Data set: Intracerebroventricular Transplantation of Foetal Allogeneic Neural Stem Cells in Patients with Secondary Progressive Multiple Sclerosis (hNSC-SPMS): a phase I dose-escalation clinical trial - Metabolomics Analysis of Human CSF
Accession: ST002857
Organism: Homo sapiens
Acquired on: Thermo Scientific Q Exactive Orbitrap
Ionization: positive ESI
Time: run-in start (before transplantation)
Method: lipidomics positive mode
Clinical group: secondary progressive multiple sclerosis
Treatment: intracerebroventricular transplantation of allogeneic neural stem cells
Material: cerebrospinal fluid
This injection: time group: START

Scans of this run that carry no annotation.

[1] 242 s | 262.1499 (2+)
Peak m/z   Height
---------------------
58.042     6
93.238     8
132.835    7
139.310    6
142.034    10
150.144    8
160.045    100
178.056    60
180.478    7

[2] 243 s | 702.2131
Peak m/z   Height
---------------------
50.218     60
52.485     62
54.861     62
55.730     62
57.056     77
57.510     60
75.159     65
92.132     70
112.651    70
265.966    77
671.992    100

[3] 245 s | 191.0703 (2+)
Peak m/z   Height
---------------------
107.050    6
135.081    30
149.023    100
167.033    4
167.055    13

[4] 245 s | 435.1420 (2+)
Peak m/z   Height
---------------------
62.885     62
70.554     65
71.417     56
71.848     62
81.845     70
110.924    75
114.194    72
180.592    72
206.253    82
277.756    73
343.140    78
361.148    87
399.164    100

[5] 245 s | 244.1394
Peak m/z   Height
---------------------
79.049     5
79.877     5
101.009    8
119.019    100
137.030    53
142.035    49
160.046    31
161.040    6
161.066    77
179.051    9
179.076    60

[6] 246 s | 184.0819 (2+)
Peak m/z   Height
---------------------
58.657     5
75.880     5
82.552     5
86.097     6
86.892     5
90.975     5
92.128     5
100.112    6
101.009    9
119.019    100
137.029    64
142.035    43
160.046    24
161.066    13

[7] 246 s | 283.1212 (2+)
Peak m/z   Height
---------------------
105.230    6
223.064    64
225.043    100
227.021    7

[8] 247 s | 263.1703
Peak m/z   Height
---------------------
101.009    9
119.019    100
119.960    6
137.029    49
160.046    9
161.039    30
161.066    97
179.052    24
179.076    74
223.176    4

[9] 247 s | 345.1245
Peak m/z   Height
---------------------
69.001     13
70.904     15
178.194    15
196.181    15
261.030    100
285.299    35

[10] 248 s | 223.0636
Peak m/z   Height
---------------------
57.917     23
67.916     21
95.995     21
103.933    24
223.064    100

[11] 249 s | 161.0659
Peak m/z   Height
---------------------
62.306     94
86.303     100
128.232    93

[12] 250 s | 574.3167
Peak m/z   Height
---------------------
82.872     61
268.724    100
381.157    79
452.901    81

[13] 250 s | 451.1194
Peak m/z   Height
---------------------
51.041     67
60.991     62
116.106    65
167.972    63
268.843    66
449.058    100

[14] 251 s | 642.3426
Peak m/z   Height
---------------------
51.045     63
67.053     84
271.915    85
420.868    86
511.071    100

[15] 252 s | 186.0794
Peak m/z   Height
---------------------
121.017    100
139.027    83
139.144    28
144.032    50

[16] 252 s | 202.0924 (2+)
Peak m/z   Height
---------------------
52.719     4
66.449     5
68.000     4
87.279     4
87.674     4
99.154     5
118.035    6
119.019    13
136.046    6
137.030    7
142.035    28
160.046    100
178.056    74
224.322    4

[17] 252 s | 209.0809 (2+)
Peak m/z   Height
---------------------
107.050    8
135.080    100
149.023    25
167.055    13

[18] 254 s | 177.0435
Peak m/z   Height
---------------------
59.924     87
63.693     79
79.781     90
90.821     77
108.297    94
167.421    100
170.809    99

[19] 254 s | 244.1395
Peak m/z   Height
---------------------
101.009    7
119.019    100
124.025    4
137.029    55
142.035    68
148.030    4
157.857    4
160.046    35
161.042    6
161.066    73
179.076    65

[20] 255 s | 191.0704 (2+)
Peak m/z   Height
---------------------
107.049    4
135.080    30
149.023    100
167.055    12

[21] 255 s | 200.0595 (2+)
Peak m/z   Height
---------------------
54.100     8
75.704     9
84.551     9
86.133     9
98.976     69
116.107    16
116.986    90
127.020    9
134.997    100
152.154    8
153.007    28
153.967    14
158.117    10
176.983    40

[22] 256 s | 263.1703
Peak m/z   Height
---------------------
101.009    8
119.019    97
137.030    54
160.045    8
161.039    20
161.066    100
179.052    18
179.076    76
203.113    5
204.005    4

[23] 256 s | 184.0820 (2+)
Peak m/z   Height
---------------------
67.407     3
72.090     3
101.009    9
119.019    100
137.030    66
142.035    42
160.046    20
161.042    5
161.066    11
173.431    3
179.052    6
179.076    10

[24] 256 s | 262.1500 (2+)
Peak m/z   Height
---------------------
128.780    3
142.035    7
160.045    100
167.569    3
178.056    54

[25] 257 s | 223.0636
Peak m/z   Height
---------------------
61.594     32
62.419     25
64.019     23
65.329     31
70.693     26
204.347    31
223.062    100

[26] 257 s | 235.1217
Peak m/z   Height
---------------------
63.341     73
73.364     68
74.964     65
118.123    83
223.025    100

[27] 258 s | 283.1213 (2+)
Peak m/z   Height
---------------------
54.968     3
57.219     3
75.458     3
92.331     4
94.800     4
135.576    5
179.284    4
223.063    63
225.043    100
227.023    6
299.038    5

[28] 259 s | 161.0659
Peak m/z   Height
---------------------
101.096    95
118.968    100
150.134    65

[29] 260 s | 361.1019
Peak m/z   Height
---------------------
59.034     23
241.749    25
258.997    47
277.008    100
320.358    24
348.776    25

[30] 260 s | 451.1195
Peak m/z   Height
---------------------
65.970     54
247.777    53
278.040    65
381.319    69
415.143    100

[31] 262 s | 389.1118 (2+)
Peak m/z   Height
---------------------
51.533     63
51.891     69
55.581     58
71.140     79
79.732     70
88.324     79
88.482     87
92.909     83
152.322    81
196.537    86
225.043    90
287.315    100

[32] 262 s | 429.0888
Peak m/z   Height
---------------------
57.187     74
58.504     72
79.419     77
80.959     81
91.058     100
118.339    84
142.956    88
160.777    84
189.246    95
202.650    93

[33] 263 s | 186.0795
Peak m/z   Height
---------------------
108.890    35
117.934    33
121.017    98
131.961    28
137.959    31
139.027    100
162.043    49

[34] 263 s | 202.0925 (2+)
Peak m/z   Height
---------------------
68.846     4
74.496     4
76.427     4
106.896    5
119.019    8
136.045    6
137.029    7
142.035    27
160.046    100
178.056    68
182.723    4

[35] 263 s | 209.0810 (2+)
Peak m/z   Height
---------------------
107.050    7
135.080    100
149.023    26
167.056    15

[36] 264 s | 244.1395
Peak m/z   Height
---------------------
101.009    10
119.019    100
137.029    62
142.035    60
160.046    22
161.041    7
161.066    80
179.052    4
179.076    65
203.114    4

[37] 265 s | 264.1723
Peak m/z   Height
---------------------
61.916     13
119.019    52
120.020    71
137.029    43
138.030    49
161.042    13
161.066    51
162.043    100
162.067    99
179.076    23
180.053    51
180.078    83
223.063    20
225.043    37

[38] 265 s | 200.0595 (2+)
Peak m/z   Height
---------------------
85.345     7
98.976     74
114.983    7
116.107    10
116.986    76
132.993    12
134.997    100
153.007    24
153.967    18
158.013    8
169.784    7
176.023    9
176.983    37
204.637    7

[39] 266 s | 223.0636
Peak m/z   Height
---------------------
57.410     25
59.485     25
85.846     29
86.836     27
107.603    30
120.278    28
122.135    31
223.063    100

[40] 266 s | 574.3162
Peak m/z   Height
---------------------
51.903     57
60.057     69
103.012    68
248.312    84
368.245    88
395.147    100

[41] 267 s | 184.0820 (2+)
Peak m/z   Height
---------------------
69.737     3
74.035     4
79.172     3
81.249     3
86.097     3
100.113    3
101.009    10
119.019    100
137.029    58
142.035    43
160.045    18
161.041    4
161.066    10
179.076    10

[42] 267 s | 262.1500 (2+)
Peak m/z   Height
---------------------
93.048     3
97.546     3
112.433    3
119.019    5
127.424    3
142.035    9
150.765    4
160.045    100
178.056    72

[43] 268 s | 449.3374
Peak m/z   Height
---------------------
59.061     100
79.992     62
105.100    59
305.179    69
344.345    69
438.069    59

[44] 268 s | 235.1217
Peak m/z   Height
---------------------
64.915     78
136.898    93
154.881    98
168.855    100
184.886    97

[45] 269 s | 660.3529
Peak m/z   Height
---------------------
135.080    91
302.368    98
409.334    97
599.188    100

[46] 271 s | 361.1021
Peak m/z   Height
---------------------
62.562     34
63.178     36
64.341     35
67.556     38
111.869    42
172.348    41
188.461    53
277.008    100
346.814    43

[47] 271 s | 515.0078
Peak m/z   Height
---------------------
89.908     62
107.146    69
186.995    100
246.114    72
350.957    70

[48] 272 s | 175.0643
Peak m/z   Height
---------------------
53.798     61
60.244     69
68.720     74
71.846     74
87.554     78
98.840     77
107.640    86
112.301    75
144.934    100

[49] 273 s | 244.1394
Peak m/z   Height
---------------------
101.009    7
101.950    3
119.019    100
137.029    60
142.035    57
160.045    29
161.042    5
161.066    80
174.189    3
179.053    4
179.076    65

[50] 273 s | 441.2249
Peak m/z   Height
---------------------
52.056     46
60.888     44
65.914     46
89.888     49
120.145    49
129.962    47
191.789    47
402.228    58
441.221    100

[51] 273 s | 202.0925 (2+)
Peak m/z   Height
---------------------
69.065     4
95.919     5
108.888    5
119.019    6
136.046    11
142.035    25
160.045    100
172.858    5
178.056    61

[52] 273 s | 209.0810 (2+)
Peak m/z   Height
---------------------
107.049    9
135.080    100
149.023    27
167.055    15

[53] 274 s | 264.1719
Peak m/z   Height
---------------------
119.019    61
120.020    78
137.030    34
138.031    46
161.040    17
161.066    43
162.042    69
162.067    100
179.050    15
179.076    50
180.054    56
180.077    92
223.064    15
225.043    44

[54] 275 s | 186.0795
Peak m/z   Height
---------------------
78.974     30
121.017    100
136.109    32
139.027    85
144.032    66
166.013    37

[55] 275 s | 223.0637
Peak m/z   Height
---------------------
52.193     15
54.149     17
56.283     17
59.227     17
69.338     19
75.465     18
91.476     20
97.469     18
147.948    21
223.064    100

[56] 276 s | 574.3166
Peak m/z   Height
---------------------
51.183     62
58.270     76
61.171     75
63.214     77
73.006     74
74.488     74
125.387    76
296.852    100

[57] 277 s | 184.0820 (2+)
Peak m/z   Height
---------------------
91.468     3
95.569     3
100.112    3
101.009    7
116.993    4
119.019    100
137.030    66
142.035    45
159.208    3
160.045    23
161.040    4
161.066    8
179.052    5
179.076    10

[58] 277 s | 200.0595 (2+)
Peak m/z   Height
---------------------
90.916     7
98.976     65
114.983    22
116.107    20
116.986    82
132.993    19
134.997    100
135.032    10
153.007    36
153.967    11
158.972    9
176.983    56
192.941    9
197.401    8

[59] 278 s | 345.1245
Peak m/z   Height
---------------------
65.069     10
66.895     9
86.120     10
124.156    9
261.030    100
272.134    11
285.299    14

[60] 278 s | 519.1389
Peak m/z   Height
---------------------
103.967    87
111.056    80
244.934    97
250.772    100
299.062    90
353.155    88

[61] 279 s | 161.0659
Peak m/z   Height
---------------------
50.904     75
94.970     82
101.097    100
115.855    90
118.968    98
120.870    83
129.952    76
139.961    71

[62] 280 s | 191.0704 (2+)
Peak m/z   Height
---------------------
107.050    4
135.081    27
149.023    100
167.056    10

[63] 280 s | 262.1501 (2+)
Peak m/z   Height
---------------------
142.035    13
160.045    100
178.056    56
202.093    4
219.053    3

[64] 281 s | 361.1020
Peak m/z   Height
---------------------
158.116    47
171.153    42
172.041    40
189.927    41
258.997    43
277.008    100

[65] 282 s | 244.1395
Peak m/z   Height
---------------------
101.009    12
119.019    100
137.030    65
142.035    66
160.045    33
161.041    6
161.066    79
169.898    3
179.052    6
179.076    76
184.083    5

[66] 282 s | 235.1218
Peak m/z   Height
---------------------
56.931     68
62.897     87
90.099     75
118.123    100
192.033    88
210.245    75

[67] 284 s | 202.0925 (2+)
Peak m/z   Height
---------------------
52.009     5
59.118     5
62.041     6
65.888     6
82.046     5
119.020    6
136.046    8
142.035    30
160.046    100
178.056    96
190.358    6

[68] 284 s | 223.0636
Peak m/z   Height
---------------------
50.060     17
73.977     21
89.933     17
128.151    22
214.271    22
223.065    100

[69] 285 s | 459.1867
Peak m/z   Height
---------------------
237.267    47
331.863    62
361.148    100
399.166    66

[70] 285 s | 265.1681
Peak m/z   Height
---------------------
120.020    14
121.017    100
125.033    9
139.027    67
155.917    10
163.038    21
163.063    98
181.073    57

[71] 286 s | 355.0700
Peak m/z   Height
---------------------
56.900     15
91.058     100
134.916    16
218.162    17
261.980    21
285.010    65
355.069    38

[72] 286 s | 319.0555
Peak m/z   Height
---------------------
59.008     62
71.036     49
99.033     57
176.196    57
176.212    50
181.225    72
294.981    100

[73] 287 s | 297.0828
Peak m/z   Height
---------------------
73.885     13
91.058     25
189.093    14
225.043    24
253.089    18
256.262    26
265.862    14
266.999    34
281.053    27
283.030    100

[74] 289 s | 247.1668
Peak m/z   Height
---------------------
55.911     5
78.081     5
104.993    41
121.017    5
121.994    7
124.087    100
139.027    5
140.004    7
182.052    8
205.004    10
205.988    21
233.768    5

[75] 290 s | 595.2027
Peak m/z   Height
---------------------
50.950     31
59.061     100
78.035     36
112.979    48
451.552    44
489.953    49

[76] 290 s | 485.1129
Peak m/z   Height
---------------------
88.169     83
131.473    93
135.787    88
153.902    99
182.295    81
187.534    78
269.269    100
308.773    92
389.487    88
391.638    84

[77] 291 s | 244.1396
Peak m/z   Height
---------------------
60.067     4
68.054     5
79.088     4
97.883     5
101.009    7
119.019    100
137.030    64
142.035    64
160.046    34
161.066    94
179.076    82
184.964    5
204.094    6

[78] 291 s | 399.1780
Peak m/z   Height
---------------------
62.942     63
197.860    82
274.073    69
399.176    100

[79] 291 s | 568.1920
Peak m/z   Height
---------------------
74.601     86
80.760     100
129.650    95
152.839    77
209.354    83
345.563    90

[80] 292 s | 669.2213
Peak m/z   Height
---------------------
57.946     32
59.061     100
62.956     29
75.100     32
125.957    35
231.934    37
249.292    35
578.613    38

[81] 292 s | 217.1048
Peak m/z   Height
---------------------
53.044     12
150.942    14
202.254    11
217.105    100

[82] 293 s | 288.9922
Peak m/z   Height
---------------------
50.322     32
55.200     33
64.978     100
69.181     36
92.157     44
121.228    42
124.016    46
145.385    44
258.921    40

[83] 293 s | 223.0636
Peak m/z   Height
---------------------
72.893     11
117.894    13
133.822    15
206.110    13
207.032    22
223.064    100

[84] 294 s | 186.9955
Peak m/z   Height
---------------------
56.939     9
62.028     10
70.965     10
77.027     10
104.993    100
145.097    19

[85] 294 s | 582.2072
Peak m/z   Height
---------------------
74.037     84
94.971     90
181.143    100
208.114    93
343.422    99

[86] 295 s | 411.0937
Peak m/z   Height
---------------------
55.791     85
67.227     85
89.245     78
91.471     83
100.712    78
109.335    81
116.426    100
121.194    90
139.212    89
139.223    76
219.293    87
249.217    95
359.238    94
378.022    98

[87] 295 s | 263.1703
Peak m/z   Height
---------------------
87.089     11
104.993    12
119.019    100
137.029    63
161.066    84
179.076    73
187.873    13
233.115    12

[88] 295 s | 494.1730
Peak m/z   Height
---------------------
60.015     70
179.143    73
283.085    85
348.952    92
376.185    100
405.005    100

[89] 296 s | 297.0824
Peak m/z   Height
---------------------
91.058     31
113.060    11
225.042    14
256.264    14
267.000    16
281.052    45
283.030    100

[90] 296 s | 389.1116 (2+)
Peak m/z   Height
---------------------
66.528     34
77.430     42
92.158     100
112.186    35
129.101    36
223.064    46
225.043    52
299.062    40

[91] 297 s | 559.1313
Peak m/z   Height
---------------------
64.971     37
469.499    47
488.307    45
543.362    51
559.130    100
